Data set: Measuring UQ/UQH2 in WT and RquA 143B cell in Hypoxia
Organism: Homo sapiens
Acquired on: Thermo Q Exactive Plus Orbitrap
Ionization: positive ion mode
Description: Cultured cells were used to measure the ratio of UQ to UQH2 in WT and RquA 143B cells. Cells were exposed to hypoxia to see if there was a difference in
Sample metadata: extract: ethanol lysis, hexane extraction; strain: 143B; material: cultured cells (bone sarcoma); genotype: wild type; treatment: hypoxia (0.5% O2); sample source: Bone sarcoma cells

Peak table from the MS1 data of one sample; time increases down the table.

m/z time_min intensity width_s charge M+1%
905.532 9.73 1.1e5 1 - -
751.543 9.73 1.1e5 2 - -
881.020 9.73 1.1e5 2 2 171
890.025 9.73 9.5e4 3 - -
932.488 9.73 7.9e4 1 2 57
941.500 9.73 7.7e4 2 - -
880.038 9.73 7.2e4 1 - -
760.048 9.73 7.1e4 3 - -
895.020 9.73 7.0e4 1 - -
947.498 9.73 6.4e4 1 - -
939.503 9.73 6.3e4 1 - -
972.448 9.73 6.0e4 1 - -
859.512 9.74 1.4e5 1 - -
857.011 9.74 1.4e5 2 - -
872.512 9.74 1.3e5 2 - -
780.048 9.74 1.3e5 1 - -
861.032 9.74 1.2e5 1 - -
845.502 9.74 1.1e5 1 - -
843.990 9.74 1.1e5 2 - -
866.016 9.74 1.0e5 1 - -
837.996 9.74 9.6e4 2 - -
757.568 9.74 9.3e4 3 - -
892.029 9.74 8.6e4 2 1 88
875.027 9.74 7.8e4 2 - -
824.077 9.74 7.8e4 1 - -
908.563 9.74 7.2e4 1 - -
697.903 9.74 7.1e4 2 2 107
897.029 9.74 6.4e4 1 - -
920.997 9.74 5.7e4 1 - -
751.649 9.74 4.2e4 2 - -
829.612 9.74 1.2e5 2 - -
770.042 9.74 1.2e5 1 - -
944.486 9.74 1.2e5 2 1 78
849.996 9.74 1.1e5 2 - -
854.997 9.74 9.4e4 2 - -
942.480 9.74 9.2e4 1 - -
910.507 9.74 7.8e4 2 - -
765.053 9.74 5.9e4 2 - -
697.398 9.74 4.9e4 1 - -
840.515 9.74 1.5e5 1 - -
